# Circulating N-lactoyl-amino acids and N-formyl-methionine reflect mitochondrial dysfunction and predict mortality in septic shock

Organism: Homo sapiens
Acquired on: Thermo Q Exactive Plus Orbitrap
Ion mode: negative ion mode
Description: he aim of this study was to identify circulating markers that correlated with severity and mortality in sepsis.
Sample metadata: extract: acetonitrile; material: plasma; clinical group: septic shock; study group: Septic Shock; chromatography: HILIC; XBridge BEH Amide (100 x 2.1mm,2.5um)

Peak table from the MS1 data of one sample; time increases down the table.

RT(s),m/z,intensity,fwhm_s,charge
90,200.039,9.2e5,7,-
90,426.297,7.0e5,5,1
90,452.314,5.3e5,5,-
90,450.298,5.1e5,5,-
90,243.197,4.9e5,7,-
90,205.123,4.7e5,6,-
90,398.266,4.5e5,3,-
90,368.219,4.0e5,3,-
90,149.134,3.8e5,5,-
90,159.118,3.7e5,5,-
90,181.992,3.7e5,6,-
90,370.235,3.5e5,3,-
90,892.607,3.3e5,5,-
90,424.282,2.3e5,5,-
90,196.025,2.2e5,7,-
90,265.181,2.2e5,8,-
90,251.011,2.0e5,5,-
90,181.123,2.0e5,7,-
91,459.150,7.0e5,6,-
91,331.192,6.6e5,6,-
91,823.561,6.5e5,6,1
91,236.105,5.5e5,6,-
91,377.114,4.9e5,5,-
91,404.208,4.8e5,6,-
91,342.203,4.6e5,5,-
91,354.204,4.0e5,5,-
91,469.178,3.9e5,5,-
91,209.118,3.9e5,6,-
91,838.560,3.7e5,5,1
91,448.155,2.9e5,3,-
91,593.479,2.4e5,8,-
91,427.165,2.4e5,5,-
91,477.244,2.4e5,5,-
91,180.066,2.3e5,6,-
91,225.113,1.9e5,8,-
91,255.133,9.6e4,7,-
91,93.013,8.6e4,6,-
92,599.280,1.2e6,5,-
92,340.188,1.1e6,6,-
92,113.021,8.7e5,6,-
92,231.075,8.0e5,7,-
92,746.513,6.8e5,5,1
92,748.528,6.1e5,5,-
92,157.087,5.6e5,7,-
92,216.063,5.4e5,9,-
92,445.333,5.0e5,7,-
92,774.545,4.6e5,6,-
92,790.538,4.4e5,5,-
92,587.353,4.0e5,6,-
92,127.028,3.6e5,7,-
92,171.054,3.5e5,3,-
92,561.337,3.1e5,5,-
92,122.036,2.9e5,7,-
92,96.033,2.2e5,8,-
92,364.188,2.2e5,5,-
92,309.171,2.0e5,6,-
92,352.097,1.9e5,5,-
92,220.147,1.6e5,5,-
92,431.317,1.2e5,10,-
93,738.508,1.2e6,5,-
93,222.048,1.2e6,7,-
93,475.227,7.2e5,5,-
93,764.521,6.9e5,5,-
93,284.223,6.2e5,5,-
93,814.561,4.3e5,8,1
93,76.276,4.3e5,6,-
93,162.056,4.3e5,6,-
93,84.009,4.1e5,10,-
93,90.734,3.6e5,6,-
93,171.012,3.4e5,5,-
93,827.594,2.5e5,7,-
93,825.575,2.5e5,7,-
93,93.015,2.5e5,5,-
93,291.996,2.1e5,8,-
93,139.007,2.0e5,8,-
93,90.845,1.5e5,5,-
93,147.118,1.4e5,6,-
93,91.281,1.4e5,5,-
93,152.986,1.3e5,7,-
94,279.614,1.1e6,6,2
94,155.108,1.1e6,7,-
94,385.169,9.9e5,7,1
94,425.255,9.3e5,6,1
94,742.538,6.9e5,5,1
94,714.509,6.8e5,3,-
94,801.576,6.1e5,8,-
94,429.301,5.8e5,5,-
94,195.033,4.8e5,7,-
94,328.188,3.2e5,6,-
94,716.524,3.1e5,6,-
94,804.576,1.9e5,6,-
94,96.009,1.8e5,33,-
94,103.004,1.6e5,12,-
94,94.041,9.8e4,5,-
94,234.976,9.4e4,9,-
95,315.254,8.9e5,5,-
95,108.022,6.3e5,3,-
95,266.009,5.8e5,5,-
95,227.997,5.8e5,10,-
95,790.562,5.5e5,6,1
95,164.035,4.3e5,17,-
95,121.102,4.1e5,5,-
95,326.116,3.2e5,13,-
95,233.057,3.1e5,7,-
95,254.072,2.6e5,12,-
95,434.140,2.6e5,3,-
95,179.108,2.6e5,12,-
95,387.185,2.3e5,5,-
95,93.035,2.1e5,10,-
95,135.056,1.5e5,28,-
96,313.239,1.3e6,6,1
96,443.175,1.2e6,6,1
96,885.550,1.2e6,3,1
96,253.145,1.0e6,5,-
96,370.142,1.0e6,14,-
96,128.035,1.0e6,5,-
96,96.021,9.2e5,3,-
96,431.211,8.3e5,3,1
96,224.971,8.0e5,8,-
96,199.098,8.0e5,5,-
96,233.067,8.0e5,6,2
96,187.049,7.2e5,3,-
96,352.152,7.0e5,3,-
96,183.103,6.0e5,5,-
96,157.996,5.1e5,5,-
96,280.622,4.9e5,3,-
96,82.017,4.8e5,3,-
96,221.083,4.8e5,7,-
96,163.040,4.4e5,3,-
96,759.566,4.2e5,5,-
96,113.012,4.1e5,3,-
96,372.177,4.0e5,3,-
96,374.193,4.0e5,3,-
96,163.076,3.6e5,7,-
96,354.167,3.4e5,3,-
96,336.157,3.3e5,5,-
96,109.041,3.1e5,6,-
96,150.031,3.0e5,3,-
96,221.118,2.7e5,3,-
96,189.052,2.7e5,7,-
96,290.034,2.6e5,9,-
96,86.025,2.6e5,17,-
96,181.087,2.3e5,3,-
96,833.519,2.3e5,3,-
96,293.140,2.3e5,5,-
96,169.049,2.3e5,3,-
96,199.134,2.3e5,5,-
96,125.023,2.2e5,7,-
96,287.223,1.7e5,12,-
96,82.954,1.6e5,5,-
96,123.902,1.1e5,23,-
96,111.045,8.8e4,7,-
98,300.120,3.1e5,5,-
98,413.182,1.6e5,5,-
98,255.088,1.6e5,9,-
98,398.137,1.3e5,6,-
99,138.056,3.8e5,12,-
99,406.224,3.0e5,6,-
99,493.281,2.2e5,5,-
99,263.129,2.1e5,5,-
99,85.030,1.8e5,21,-
99,363.218,1.2e5,5,-
99,762.585,7.8e4,6,-
99,125.036,6.6e4,7,-
100,283.109,4.1e5,7,1
100,222.114,3.2e5,5,-
100,177.040,3.0e5,14,-
100,211.059,2.3e5,5,-
100,433.117,2.1e5,5,-
100,266.086,1.4e5,4,-
100,424.198,1.4e5,7,-
100,130.095,8.1e4,15,-
100,440.184,5.5e4,9,-
100,437.218,5.2e4,9,-
100,178.051,5.0e4,16,-
101,582.378,4.0e5,5,1
101,602.346,2.4e5,5,-
101,129.007,1.7e5,7,-
101,129.106,1.2e5,8,-
101,626.346,9.3e4,5,-
101,160.098,5.4e4,11,-
102,580.362,8.6e5,5,1
102,583.337,1.4e5,5,-
102,563.347,1.4e5,5,-
102,510.253,1.2e5,4,-
102,428.230,8.9e4,9,-
103,578.347,9.7e5,6,1
103,449.255,8.8e5,5,1
103,524.278,5.7e5,6,1
103,537.331,3.4e5,5,1
103,480.310,2.5e5,6,-
103,819.551,2.4e5,12,-
103,512.250,2.4e5,5,1
103,581.321,1.8e5,5,-
103,561.331,1.6e5,5,-
103,526.295,8.2e4,5,-
103,329.090,7.5e4,7,-
105,243.899,1.1e6,6,-
105,500.278,6.8e5,6,1
105,255.631,6.4e5,6,2
105,557.321,4.1e5,5,1
105,245.895,3.8e5,6,-
105,328.162,2.0e5,6,2
105,253.002,1.6e5,12,-
105,124.984,6.4e4,6,-
105,552.331,6.2e4,5,-
105,143.991,5.1e4,12,-
106,426.214,7.9e5,11,1
106,373.117,6.8e5,7,1
106,401.112,6.2e5,7,1
106,500.148,5.1e5,12,1
106,478.294,4.7e5,6,1
106,161.914,2.6e5,7,-
106,821.566,1.9e5,11,1
106,241.899,1.7e5,6,-
106,162.940,1.0e5,7,-
106,847.581,9.2e4,9,-
106,247.003,8.3e4,9,-
106,92.026,6.8e4,9,-
106,512.269,5.4e4,5,-
106,210.023,4.6e4,7,-
107,476.278,5.3e5,6,1
107,394.056,3.6e5,7,-
107,191.056,1.3e5,12,-
107,399.034,1.0e5,9,-
107,516.173,8.4e4,9,-
107,135.045,5.8e4,13,-
107,196.036,5.7e4,7,-
107,433.101,5.7e4,5,-
107,460.000,5.6e4,8,-
107,369.155,4.4e4,6,-
108,129.092,8.8e5,15,-
108,274.079,1.4e5,7,-
108,452.278,1.2e5,7,-
108,348.001,1.0e5,6,-
108,166.015,9.7e4,8,-
108,214.033,9.3e4,9,-
108,377.095,8.3e4,6,-
108,153.019,7.4e4,22,-
108,764.553,5.0e4,9,-
108,180.055,4.8e4,5,-
109,129.031,9.4e5,8,-
109,885.550,2.0e5,8,1
109,235.101,1.9e5,11,-
109,169.018,1.4e5,12,-
109,210.089,1.4e5,8,-
109,117.019,1.1e5,6,-
109,71.014,1.0e5,18,-
109,453.213,9.2e4,6,-
109,304.050,6.5e4,14,-
111,113.097,9.4e5,6,1
111,85.005,7.1e5,29,-
111,117.030,5.5e5,12,-
111,91.030,2.1e5,22,-
111,223.065,1.9e5,11,-
111,268.029,1.3e5,11,-
111,117.071,9.0e4,8,-
111,242.985,5.6e4,21,-
111,200.057,5.5e4,7,-
111,76.970,4.8e4,12,-
111,157.069,4.8e4,7,-
111,209.031,4.5e4,6,-
112,471.198,1.2e6,8,1
112,268.998,5.8e5,14,1
112,438.138,4.8e5,7,-
112,336.038,4.8e5,12,-
112,427.270,3.0e5,13,1
112,78.706,2.9e5,9,-
112,179.995,2.6e5,10,-
112,228.034,2.4e5,12,-
112,171.103,2.0e5,23,-
112,184.019,1.6e5,12,-
112,331.062,1.4e5,13,-
112,483.223,1.3e5,7,-
112,223.985,1.2e5,12,-
112,511.165,1.2e5,12,-
112,617.191,9.5e4,7,-
112,130.066,9.4e4,18,-
112,454.113,9.2e4,7,-
112,556.330,6.4e4,12,-
112,139.076,5.5e4,15,-
112,187.098,5.0e4,13,-
113,156.024,1.1e6,13,1
113,203.997,5.9e5,12,1
113,212.037,5.0e5,12,-
113,140.969,1.8e5,9,-
113,306.138,8.2e4,15,-
113,123.997,7.5e4,12,-
113,685.230,7.1e4,9,-
113,690.207,7.0e4,9,-
113,127.001,4.7e4,5,-
114,211.030,1.2e6,13,1
114,73.030,6.0e5,6,-
114,213.045,3.7e5,12,-
114,197.118,1.3e5,19,-
114,146.082,9.0e4,10,-
114,243.992,8.6e4,12,-
114,150.002,7.0e4,9,-
114,126.013,6.6e4,7,-
115,108.020,5.9e5,13,-
115,119.035,4.5e5,32,-
115,75.009,2.0e5,32,-
115,177.122,1.6e5,8,-
115,133.051,1.5e5,10,-
115,531.209,8.1e4,8,-
115,136.892,8.1e4,16,-
115,99.003,8.0e4,8,-
115,249.113,7.3e4,9,-
115,565.253,7.0e4,7,-
115,181.995,6.9e4,10,-
115,237.062,6.0e4,8,-
115,313.078,5.6e4,9,-
115,239.093,5.5e4,13,-
116,222.992,3.9e5,12,-
116,96.960,3.1e5,12,-
116,117.019,2.3e5,7,-
116,252.070,1.4e5,23,-
116,314.100,1.0e5,13,-
116,177.124,9.5e4,7,-
116,81.010,7.2e4,9,-
116,186.077,6.5e4,10,-
116,241.040,5.9e4,16,-
118,134.007,1.1e6,10,-
118,175.025,4.7e5,28,-
118,394.098,2.9e5,19,-
118,83.025,2.7e5,6,-
118,509.169,2.4e5,13,-
118,282.992,2.0e5,15,-
118,223.055,1.7e5,15,-
118,283.076,1.7e5,14,-
118,354.135,1.2e5,7,-
118,99.008,6.8e4,22,-
118,197.043,6.1e4,10,-
119,71.013,2.4e5,7,-
119,127.076,2.1e5,19,-
119,143.046,1.5e5,8,-
119,353.061,1.2e5,16,-
119,228.073,7.4e4,27,-
119,276.018,6.5e4,9,-
119,160.040,6.3e4,9,-
119,189.040,5.7e4,8,-
119,242.176,5.7e4,15,-
119,136.991,5.1e4,9,-
119,143.035,4.8e4,6,-
120,707.355,1.1e6,8,-
120,78.706,1.1e6,14,-
120,116.043,7.3e5,9,-
120,353.383,6.7e5,9,1
120,352.933,4.3e5,19,-
120,707.394,3.9e5,12,-
120,349.568,2.8e5,10,-
120,356.810,2.8e5,9,-
120,469.208,2.4e5,9,-
120,78.818,2.4e5,8,-
120,353.210,1.8e5,13,-
120,450.258,1.5e5,28,-
120,176.834,1.2e5,29,-
120,163.051,1.2e5,8,-
120,125.036,9.4e4,16,-
120,111.009,7.7e4,19,-
120,746.288,7.6e4,9,-
120,141.019,5.8e4,8,-
120,179.135,5.1e4,8,-
121,353.190,8.7e5,32,-
121,438.177,6.3e5,33,-
121,89.025,4.7e5,35,-
121,353.378,4.4e5,9,-
121,391.286,3.5e5,26,1
121,161.045,2.3e5,16,-
121,221.067,1.9e5,12,-
121,227.129,1.5e5,15,-
121,124.001,1.4e5,46,-
121,221.039,1.4e5,17,-
121,188.072,8.8e4,17,-
121,271.094,8.4e4,12,-
121,208.065,7.8e4,14,-
122,85.004,8.5e5,15,-
122,121.029,7.6e5,5,-
122,353.239,2.9e5,9,-
122,177.122,2.7e5,17,-
122,87.007,2.0e5,19,-
122,78.705,1.8e5,10,-
122,72.993,1.4e5,8,-
123,447.206,1.1e6,23,1
123,221.084,2.5e5,8,-
123,93.035,2.3e5,19,-
123,885.550,2.1e5,13,1
123,78.817,2.1e5,11,-
123,78.917,1.9e5,5,-
123,436.168,1.7e5,34,-
123,85.029,1.6e5,8,-
123,357.173,1.5e5,26,-
123,311.223,1.3e5,12,-
123,209.014,7.1e4,28,-
123,163.112,5.8e4,13,-
125,519.223,2.7e5,19,-
125,80.915,2.0e5,6,-
125,317.099,1.4e5,11,-
125,103.004,1.4e5,22,-
125,161.009,5.3e4,7,-
